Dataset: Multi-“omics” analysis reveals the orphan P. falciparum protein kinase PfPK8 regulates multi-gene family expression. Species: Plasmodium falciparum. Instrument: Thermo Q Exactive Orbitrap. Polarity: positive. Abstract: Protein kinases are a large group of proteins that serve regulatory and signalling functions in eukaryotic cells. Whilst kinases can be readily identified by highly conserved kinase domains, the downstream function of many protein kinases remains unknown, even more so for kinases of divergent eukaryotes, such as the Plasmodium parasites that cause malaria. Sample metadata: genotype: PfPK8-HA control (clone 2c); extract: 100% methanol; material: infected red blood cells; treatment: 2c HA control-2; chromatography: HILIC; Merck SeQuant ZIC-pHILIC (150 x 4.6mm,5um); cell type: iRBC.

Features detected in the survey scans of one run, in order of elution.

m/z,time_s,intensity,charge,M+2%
153.091,500,1.2e5,-,-
111.080,500,1.2e5,-,-
900.798,500,1.1e5,-,-
146.081,501,6.0e5,-,-
340.315,501,2.1e5,-,-
636.555,501,1.6e5,1,-
212.112,501,1.4e5,-,-
183.102,501,1.3e5,-,-
278.160,501,1.2e5,-,-
187.144,501,1.1e5,-,-
144.065,501,1.1e5,-,-
251.069,503,2.3e5,-,-
453.319,503,2.3e5,-,-
439.180,503,1.8e5,-,-
340.192,504,1.1e5,-,-
232.154,505,2.6e5,-,-
234.077,505,2.2e5,-,-
227.128,505,1.4e5,-,-
262.165,505,1.5e5,-,-
235.913,505,1.5e5,-,-
128.071,507,1.2e6,1,-
100.076,507,7.7e5,-,-
171.113,507,7.5e5,-,-
418.201,507,5.6e5,1,-
384.187,507,5.2e5,-,-
132.065,507,4.4e5,-,-
223.097,507,3.3e5,-,-
133.086,507,1.9e5,-,-
149.023,508,8.8e5,-,-
169.086,508,4.2e5,-,-
348.755,508,2.0e5,-,-
318.191,508,2.0e5,-,-
290.160,508,1.7e5,-,-
300.706,508,1.6e5,-,-
315.284,508,1.4e5,-,-
186.136,508,1.3e5,-,-
269.194,508,1.1e5,-,-
114.091,508,1.2e5,-,-
276.181,509,1.2e5,-,-
111.044,510,2.8e5,-,-
340.203,510,2.2e5,-,-
175.108,510,1.8e5,-,-
334.187,510,1.8e5,-,-
220.118,511,4.5e5,-,-
261.144,511,1.8e5,-,-
600.404,511,1.5e5,-,-
241.155,511,1.3e5,-,-
218.139,511,1.2e5,-,-
457.233,512,2.8e5,-,-
194.118,512,1.5e5,-,-
340.303,513,5.2e5,2,-
340.225,513,4.0e5,-,-
440.250,513,4.0e5,-,-
453.411,513,2.1e5,-,-
307.213,513,1.7e5,-,-
227.199,513,1.2e5,-,-
239.131,514,5.2e5,-,-
239.073,514,2.8e5,-,-
123.080,514,1.8e5,-,-
356.755,515,1.4e5,-,-
598.418,516,1.4e5,-,-
340.215,517,4.7e5,2,-
278.065,517,2.2e5,-,-
304.175,517,1.8e5,-,-
340.316,517,1.5e5,-,-
283.070,518,2.0e5,-,-
336.201,518,1.1e5,-,-
190.107,519,2.6e5,-,-
540.248,519,1.4e5,-,-
199.217,519,1.1e5,-,-
625.284,519,1.1e5,-,-
192.138,520,2.3e5,-,-
216.142,521,1.9e5,-,-
239.126,522,7.6e5,-,-
251.164,522,2.8e5,-,-
284.222,522,1.9e5,-,-
615.243,522,1.5e5,-,-
134.081,522,1.4e5,-,-
193.122,522,1.2e5,-,-
181.122,522,1.1e5,-,-
775.603,523,1.4e5,-,-
284.331,524,9.6e5,-,-
377.145,524,4.6e5,1,-
177.091,524,2.1e5,-,-
263.083,524,1.8e5,-,-
956.634,524,1.5e5,-,-
249.108,524,1.5e5,-,-
158.154,524,1.4e5,-,-
245.095,524,1.2e5,-,-
349.264,525,1.3e5,-,-
244.263,526,2.6e5,-,-
285.334,527,2.5e5,-,-
279.059,527,2.3e5,-,-
104.107,527,1.5e5,-,-
114.055,528,2.3e5,-,-
298.347,528,2.1e5,-,-
340.328,528,1.8e5,-,-
984.665,528,1.7e5,-,-
260.169,528,1.3e5,-,-
144.982,529,1.0e6,-,-
247.144,529,9.4e5,-,-
100.076,529,8.7e5,-,-
144.138,529,5.2e5,-,-
340.303,529,4.4e5,-,-
340.224,529,3.9e5,-,-
262.091,529,3.2e5,-,-
200.201,529,2.7e5,-,-
370.200,529,2.7e5,-,-
286.310,529,2.1e5,-,-
224.128,529,1.7e5,-,-
414.292,529,1.3e5,-,-
470.342,529,1.1e5,-,-
239.197,530,2.1e5,-,-
244.202,530,1.8e5,-,-
356.185,530,1.2e5,-,-
343.306,530,1.9e5,-,-
452.360,530,1.4e5,-,-
452.190,531,1.3e5,-,-
387.187,532,2.6e5,-,-
339.753,532,2.3e5,-,-
409.211,533,3.6e5,-,-
334.186,533,2.0e5,-,-
302.564,533,2.0e5,3,-
239.159,533,1.7e5,-,-
114.055,535,2.5e5,-,-
196.105,535,1.8e5,-,-
290.159,536,2.1e5,-,-
526.874,536,1.9e5,-,-
453.239,536,1.6e5,-,-
343.160,537,9.6e5,1,-
239.196,537,3.3e5,-,-
517.158,537,2.8e5,-,-
516.163,537,2.8e5,-,-
251.164,537,2.7e5,-,-
622.286,537,1.7e5,-,-
239.151,538,6.0e5,-,-
161.096,538,3.9e5,-,-
217.107,538,3.4e5,-,-
130.966,538,3.2e5,-,-
227.677,538,2.3e5,-,-
327.206,538,2.2e5,-,-
227.128,538,1.3e5,-,-
326.279,538,1.3e5,-,-
737.785,538,1.2e5,-,-
259.165,539,1.2e6,-,-
738.287,539,9.2e5,-,-
239.008,539,5.6e5,-,-
214.090,539,5.3e5,-,-
299.712,539,4.1e5,-,-
240.083,539,3.1e5,-,-
340.716,539,2.6e5,-,-
453.275,539,2.4e5,-,-
313.249,539,2.3e5,-,-
100.112,539,2.3e5,-,-
235.172,539,2.1e5,-,-
581.258,539,2.0e5,-,-
304.175,539,2.0e5,-,-
515.160,540,1.2e6,-,-
190.107,540,2.4e5,-,-
484.243,540,2.0e5,-,-
353.352,540,1.9e5,-,-
150.112,541,3.9e5,-,-
477.148,542,5.9e5,-,-
362.218,542,1.9e5,-,-
334.259,544,1.9e5,-,-
720.295,545,6.7e5,-,-
250.188,545,2.6e5,-,-
239.058,546,4.1e5,-,-
229.155,546,2.1e5,-,-
244.201,546,1.9e5,-,-
240.130,547,2.9e5,-,-
477.262,548,7.3e5,-,-
268.103,548,5.3e5,-,-
312.265,548,2.4e5,-,-
300.203,549,4.9e5,-,-
284.164,549,3.2e5,-,-
123.055,549,1.2e5,-,-
115.075,549,1.2e5,-,-
853.502,550,7.7e5,1,-
235.689,550,4.4e5,-,-
340.303,550,4.0e5,-,-
88.075,550,3.6e5,-,-
936.412,551,5.5e5,-,-
255.145,551,2.2e5,-,-
443.223,552,4.1e5,-,-
482.198,552,3.3e5,-,-
958.393,552,3.1e5,-,-
245.150,552,2.8e5,-,-
463.215,552,2.4e5,-,-
104.107,552,1.2e5,-,-
413.206,553,4.3e5,-,-
845.843,553,1.4e5,-,-
526.372,554,3.6e5,-,-
477.091,554,3.5e5,-,-
517.159,556,1.4e5,-,-
250.119,557,4.2e5,-,-
298.151,558,3.4e5,-,-
786.600,558,3.0e5,-,-
516.164,559,2.6e5,-,-
599.401,560,4.0e5,-,-
